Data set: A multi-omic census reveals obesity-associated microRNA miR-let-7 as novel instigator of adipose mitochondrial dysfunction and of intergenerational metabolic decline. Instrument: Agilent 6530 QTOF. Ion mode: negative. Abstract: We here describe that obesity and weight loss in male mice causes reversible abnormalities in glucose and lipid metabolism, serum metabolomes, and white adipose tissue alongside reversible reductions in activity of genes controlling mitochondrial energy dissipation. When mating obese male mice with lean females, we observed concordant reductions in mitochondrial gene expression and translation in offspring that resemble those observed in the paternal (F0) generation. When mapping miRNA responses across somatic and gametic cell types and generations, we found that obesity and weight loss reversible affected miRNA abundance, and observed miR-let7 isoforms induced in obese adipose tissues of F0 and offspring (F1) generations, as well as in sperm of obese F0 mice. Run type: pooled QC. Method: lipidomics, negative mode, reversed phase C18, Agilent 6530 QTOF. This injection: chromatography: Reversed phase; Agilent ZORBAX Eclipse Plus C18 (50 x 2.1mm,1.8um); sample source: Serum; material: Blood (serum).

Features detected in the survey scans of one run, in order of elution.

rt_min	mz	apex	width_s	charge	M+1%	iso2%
0.09	580.9860	8.5e2	5	-	-	-
0.09	115.0383	5.6e2	3	-	-	-
0.09	485.2756	8.4e2	5	-	-	-
0.09	391.1724	5.7e2	2	-	-	-
0.10	335.0372	9.7e2	4	-	-	-
0.10	161.0488	8.3e2	2	-	-	-
0.10	220.0822	6.6e2	3	-	-	-
0.10	172.0316	6.1e2	5	-	-	-
0.10	337.2134	6.1e2	2	-	-	-
0.10	981.3651	6.0e2	2	-	-	-
0.11	489.2783	1.4e3	12	-	-	-
0.11	136.8627	6.9e2	11	-	-	-
0.11	435.1955	5.8e2	4	-	-	-
0.12	417.0387	8.4e2	4	-	-	-
0.12	325.1837	6.1e2	5	-	-	-
0.12	187.0952	6.1e2	3	-	-	-
0.12	382.1375	5.2e2	8	-	-	-
0.12	604.9926	5.2e2	4	-	-	-
0.12	1036.9892	4.8e2	7	-	-	-
0.12	842.9733	4.7e2	3	-	-	-
0.13	221.0054	1.4e3	3	-	-	-
0.13	377.0956	9.8e2	4	-	-	-
0.13	334.0778	9.7e2	10	-	-	-
0.13	791.0208	8.3e2	11	-	-	-
0.13	203.1061	7.6e2	5	-	-	-
0.13	161.0460	6.8e2	2	-	-	-
0.13	402.1373	5.4e2	5	-	-	-
0.13	684.9744	4.1e2	2	-	-	-
0.14	390.2941	7.3e2	5	-	-	-
0.14	613.0078	6.9e2	4	-	-	-
0.14	530.9976	6.4e2	2	-	-	-
0.14	330.9678	6.3e2	6	-	-	-
0.14	379.0872	5.3e2	6	-	-	-
0.14	135.0339	4.8e2	6	-	-	-
0.14	301.0083	9.3e2	5	-	-	-
0.14	388.0323	8.5e2	3	-	-	-
0.14	118.9719	8.2e2	7	-	-	-
0.14	413.2896	7.1e2	10	-	-	-
0.15	292.0315	8.7e2	3	-	-	-
0.15	238.9967	8.0e2	9	-	-	-
